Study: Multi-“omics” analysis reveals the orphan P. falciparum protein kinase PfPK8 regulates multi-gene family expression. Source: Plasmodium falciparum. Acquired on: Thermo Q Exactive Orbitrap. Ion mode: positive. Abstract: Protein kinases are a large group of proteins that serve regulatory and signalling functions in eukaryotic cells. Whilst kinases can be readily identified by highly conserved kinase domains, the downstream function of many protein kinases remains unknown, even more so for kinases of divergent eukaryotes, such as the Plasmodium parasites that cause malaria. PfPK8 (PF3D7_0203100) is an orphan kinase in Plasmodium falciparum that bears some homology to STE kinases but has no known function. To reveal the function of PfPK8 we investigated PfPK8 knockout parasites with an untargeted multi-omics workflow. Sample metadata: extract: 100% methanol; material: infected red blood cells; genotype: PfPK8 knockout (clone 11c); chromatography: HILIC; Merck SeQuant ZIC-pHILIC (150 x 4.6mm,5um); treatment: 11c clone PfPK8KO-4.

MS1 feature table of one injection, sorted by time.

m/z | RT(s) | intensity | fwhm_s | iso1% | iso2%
882.605 | 663 | 1.1e5 | 11 | - | -
442.326 | 663 | 1.1e5 | 12 | - | -
162.076 | 664 | 1.3e6 | 11 | - | -
230.113 | 664 | 1.2e5 | 17 | - | -
247.129 | 665 | 8.4e5 | 18 | 11 | -
221.113 | 665 | 3.0e5 | 27 | - | -
172.170 | 665 | 2.6e5 | 197 | - | -
269.111 | 665 | 2.2e5 | 17 | - | -
327.166 | 665 | 2.0e5 | 12 | - | -
452.360 | 665 | 1.4e5 | 22 | - | -
159.149 | 666 | 1.6e5 | 18 | - | -
412.183 | 667 | 1.7e5 | 11 | - | -
453.276 | 667 | 1.4e5 | 13 | - | -
340.327 | 667 | 1.3e5 | 18 | - | -
340.303 | 668 | 5.7e5 | 24 | 42 | -
398.200 | 668 | 2.9e5 | 28 | - | -
295.129 | 668 | 2.5e5 | 17 | - | -
330.275 | 668 | 1.1e5 | 8 | - | -
356.143 | 669 | 8.2e5 | 20 | 23 | -
217.069 | 669 | 2.9e5 | 72 | - | -
372.117 | 669 | 2.8e5 | 19 | - | -
194.102 | 669 | 1.2e5 | 8 | - | -
307.213 | 669 | 1.1e5 | 9 | - | -
104.071 | 670 | 1.1e6 | 101 | - | -
191.103 | 670 | 6.0e5 | 15 | - | -
130.966 | 670 | 3.5e5 | 5 | - | -
190.107 | 670 | 2.5e5 | 72 | - | -
132.065 | 670 | 2.3e5 | 57 | - | -
133.086 | 670 | 2.2e5 | 99 | - | -
177.076 | 670 | 2.1e5 | 15 | - | -
132.965 | 670 | 1.9e5 | 6 | - | -
115.075 | 670 | 1.9e5 | 22 | - | -
787.166 | 670 | 1.6e5 | 11 | - | -
153.091 | 670 | 1.3e5 | 24 | - | -
196.133 | 670 | 1.3e5 | 9 | - | -
300.706 | 670 | 1.2e5 | 13 | - | -
233.042 | 670 | 1.2e5 | 15 | - | -
326.181 | 670 | 1.2e5 | 11 | - | -
148.060 | 670 | 1.1e5 | 7 | - | -
320.133 | 671 | 1.6e5 | 17 | - | -
336.107 | 671 | 1.2e5 | 13 | - | -
340.205 | 672 | 2.7e5 | 22 | - | -
298.151 | 673 | 1.2e6 | 16 | 17 | -
86.096 | 673 | 1.0e6 | 4 | - | -
244.129 | 673 | 1.2e5 | 20 | - | -
201.123 | 673 | 1.1e5 | 9 | - | -
132.090 | 674 | 4.2e5 | 13 | - | -
132.118 | 674 | 1.6e5 | 9 | - | -
786.164 | 675 | 3.5e5 | 16 | - | -
263.196 | 675 | 2.3e5 | 7 | - | -
808.145 | 675 | 1.4e5 | 15 | - | -
294.156 | 675 | 1.4e5 | 11 | - | -
370.201 | 676 | 9.1e5 | 10 | 22 | -
154.084 | 676 | 4.6e5 | 12 | - | -
453.411 | 676 | 2.1e5 | 53 | - | -
465.255 | 676 | 1.9e5 | 13 | - | -
100.112 | 676 | 1.7e5 | 8 | - | -
378.130 | 676 | 1.6e5 | 14 | - | -
176.066 | 676 | 1.5e5 | 10 | - | -
133.099 | 676 | 1.4e5 | 4 | - | -
370.701 | 676 | 1.2e5 | 17 | - | -
373.252 | 676 | 1.2e5 | 27 | - | -
313.249 | 677 | 1.9e5 | 6 | - | -
119.090 | 677 | 1.4e5 | 15 | - | -
283.126 | 678 | 1.3e5 | 8 | - | -
146.165 | 678 | 1.3e5 | 23 | - | -
515.225 | 679 | 7.5e5 | 16 | 25 | -
132.111 | 679 | 6.2e5 | 11 | - | -
537.207 | 679 | 1.6e5 | 16 | - | -
244.174 | 679 | 1.2e5 | 34 | - | -
146.980 | 680 | 4.2e5 | 89 | - | -
213.123 | 680 | 3.1e5 | 85 | - | -
257.125 | 680 | 2.6e5 | 24 | - | -
485.333 | 680 | 2.4e5 | 99 | - | -
343.306 | 680 | 2.3e5 | 20 | - | -
276.196 | 680 | 2.3e5 | 12 | - | -
248.149 | 680 | 2.2e5 | 52 | - | -
187.080 | 680 | 2.1e5 | 15 | - | -
343.190 | 680 | 2.0e5 | 15 | - | -
362.192 | 680 | 1.9e5 | 11 | - | -
97.065 | 680 | 1.3e5 | 19 | - | -
392.203 | 680 | 1.2e5 | 8 | - | -
301.151 | 680 | 1.1e5 | 3 | - | -
187.130 | 681 | 4.0e5 | 7 | - | -
581.341 | 681 | 3.6e5 | 12 | 32 | -
340.315 | 681 | 2.3e5 | 18 | - | -
217.146 | 681 | 1.8e5 | 6 | - | -
342.258 | 681 | 1.5e5 | 4 | - | -
241.155 | 681 | 1.5e5 | 5 | - | -
282.192 | 681 | 1.3e5 | 8 | - | -
297.145 | 681 | 1.2e5 | 11 | - | -
187.125 | 682 | 1.0e6 | 17 | - | -
674.350 | 682 | 2.3e5 | 15 | 63 | -
393.197 | 682 | 1.4e5 | 4 | - | -
187.090 | 683 | 7.2e5 | 16 | 8 | -
399.234 | 683 | 3.9e5 | 13 | 33 | -
217.096 | 683 | 3.7e5 | 15 | - | -
269.053 | 683 | 1.2e5 | 8 | - | -
299.220 | 684 | 3.7e5 | 48 | - | -
100.112 | 684 | 1.9e5 | 4 | - | -
